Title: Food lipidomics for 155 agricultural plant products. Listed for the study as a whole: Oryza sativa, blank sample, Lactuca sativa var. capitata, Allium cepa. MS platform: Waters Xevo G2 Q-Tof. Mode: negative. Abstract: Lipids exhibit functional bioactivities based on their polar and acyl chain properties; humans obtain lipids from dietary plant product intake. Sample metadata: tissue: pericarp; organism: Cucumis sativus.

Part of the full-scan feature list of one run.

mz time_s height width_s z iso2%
697.4928 377 2.5e2 5 - -
908.6320 377 2.2e2 1 - -
903.6665 377 4.1e2 3 1 -
195.8107 377 4.5e2 4 - -
1118.7511 378 2.2e2 1 - -
694.4566 378 6.8e2 6 - -
670.4593 378 5.2e2 2 - -
940.5741 378 4.2e2 4 - -
887.6905 378 3.9e2 3 - -
925.6387 378 3.4e2 4 - -
871.6582 378 3.0e2 3 - -
825.6353 378 4.7e2 4 - -
953.6067 378 3.0e2 2 - -
886.6986 379 7.3e2 3 - -
869.6267 379 4.0e2 2 - -
870.5735 379 5.6e2 1 - -
1102.7762 379 3.2e2 2 - -
842.5857 379 2.9e2 3 - -
199.8025 379 3.5e2 4 - -
910.6164 379 2.7e2 2 - -
123.0542 379 2.5e2 2 - -
827.6499 379 2.4e2 4 - -
672.4698 380 5.5e2 2 - -
574.4932 380 5.2e2 3 - -
322.7170 380 2.9e2 3 - -
908.6588 380 2.5e2 2 - -
756.4440 380 4.6e2 3 - -
101.9333 380 4.2e2 2 - -
875.6611 380 2.5e2 3 - -
1055.7721 381 2.7e2 4 - -
195.8122 381 4.8e2 2 - -
1047.7290 381 2.0e2 3 - -
124.0520 381 3.4e2 3 - -
144.8836 381 3.1e2 2 - -
868.6155 381 4.5e2 3 - -
142.8782 381 4.3e2 4 - -
299.2042 381 3.4e2 2 - -
869.5694 382 4.1e2 7 - -
123.0564 382 2.6e2 2 - -
886.6877 382 6.7e2 2 - -
673.4674 382 3.4e2 2 - -
586.5010 382 2.5e2 2 - -
925.6141 382 1.9e2 2 - -
743.6609 382 3.7e2 4 - -
692.4452 382 3.4e2 4 - -
754.4234 382 2.0e2 2 - -
748.6473 382 3.0e2 5 - -
872.6405 382 3.0e2 6 - -
1439.8645 382 2.8e2 2 - -
726.6668 383 5.9e2 4 - -
710.6596 383 2.8e2 2 - -
716.6347 383 2.2e2 2 - -
884.6319 383 2.1e2 1 - -
695.4611 383 7.3e2 3 - -
199.8076 383 4.0e2 3 - -
732.4529 383 3.6e2 1 - -
559.4930 383 2.1e2 3 - -
138.0196 383 2.1e2 2 - -
938.6279 383 1.9e2 3 - -
107.0254 383 2.2e2 2 - -
871.6548 383 4.7e2 2 - -
1056.7875 383 3.7e2 2 - -
734.4610 383 2.4e2 2 1 -
937.5517 383 2.0e2 3 - -
1464.8993 384 2.3e2 2 - -
727.6700 384 2.3e2 2 - -
774.6679 384 5.0e2 4 - -
697.4810 384 3.4e2 3 - -
1059.7637 384 2.5e2 1 - -
136.0503 384 2.4e2 4 - -
726.6765 384 5.3e2 2 - -
134.0354 384 4.7e2 2 - -
322.7099 384 2.1e2 2 - -
868.6293 385 3.6e2 2 - -
795.3794 385 2.3e2 1 - -
1055.7835 385 5.8e2 4 - -
1443.9367 385 5.7e2 8 - -
853.6531 385 5.3e2 4 1 -
716.6386 385 2.2e2 2 - -
1074.7561 385 1.9e2 5 - -
730.6357 385 4.3e2 3 - -
182.8387 385 2.1e2 2 - -
728.6391 386 7.0e2 4 - -
757.6659 386 3.1e2 2 - -
1073.7524 386 2.8e2 4 - -
670.4552 386 6.2e2 3 - -
1069.7792 386 4.8e2 2 - -
1090.7455 386 2.4e2 4 - -
914.7030 386 2.1e2 2 - -
299.2026 386 5.4e2 3 - -
142.8826 386 2.7e2 3 - -
144.8843 386 2.4e2 2 - -
1069.7554 386 4.4e2 3 - -
729.6451 386 3.8e2 3 - -
769.6761 387 1.9e2 4 - -
869.6044 387 2.5e2 2 - -
157.9296 387 2.3e2 3 - -
790.6351 387 2.4e2 3 - -
841.6407 387 2.1e2 1 - -
852.6465 388 6.4e2 6 - -
